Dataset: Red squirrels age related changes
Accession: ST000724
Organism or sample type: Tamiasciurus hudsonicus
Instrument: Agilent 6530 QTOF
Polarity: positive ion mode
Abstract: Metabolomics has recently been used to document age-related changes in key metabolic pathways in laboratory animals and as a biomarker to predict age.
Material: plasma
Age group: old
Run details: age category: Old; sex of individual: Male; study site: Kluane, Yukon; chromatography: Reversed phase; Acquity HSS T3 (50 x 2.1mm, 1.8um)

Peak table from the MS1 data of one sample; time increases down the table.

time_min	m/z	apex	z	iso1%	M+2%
21.16	423.224	6.4e3	1	25	16
21.17	976.929	2.8e3	-	-	-
21.18	971.049	1.8e4	-	-	-
21.18	401.235	4.4e3	1	25	-
21.18	973.500	2.9e3	-	-	-
21.18	975.609	2.9e3	-	-	-
21.18	977.164	2.7e3	-	-	-
21.19	975.271	4.2e3	-	-	-
21.19	975.375	3.5e3	-	-	-
21.22	471.309	3.1e3	-	-	-
21.24	333.204	1.4e4	1	25	-
21.24	253.216	7.0e3	1	18	12
21.25	455.314	1.1e4	1	30	-
21.25	433.330	4.5e3	1	37	-
21.26	193.158	5.2e3	1	20	-
21.27	357.279	1.4e4	1	17	-
21.27	378.259	9.9e3	1	28	14
21.27	476.278	9.5e3	1	36	-
21.27	337.236	8.2e3	-	-	-
21.27	454.297	2.9e3	-	-	-
21.27	482.311	2.8e3	1	44	14
21.28	183.174	1.1e4	1	12	-
21.28	540.366	1.0e4	1	35	-
21.28	243.196	9.9e3	1	19	-
21.28	562.349	8.2e3	1	32	8
21.29	357.204	1.8e4	1	23	-
21.29	301.217	9.2e3	1	28	-
21.29	673.464	4.6e3	1	49	-
21.30	281.247	1.3e4	1	19	-
21.30	299.259	4.5e3	-	-	-
21.30	355.223	3.5e3	-	-	-
21.30	317.265	2.9e3	-	-	-
21.31	309.205	1.4e4	-	-	-
21.31	269.211	7.8e3	1	21	-
21.31	411.307	3.7e3	1	34	-
21.31	283.231	2.8e3	-	-	-
21.34	347.222	1.6e4	1	25	-
21.34	402.358	4.8e3	1	25	-
21.34	393.296	3.2e3	-	-	-
21.35	371.324	6.4e3	-	-	-
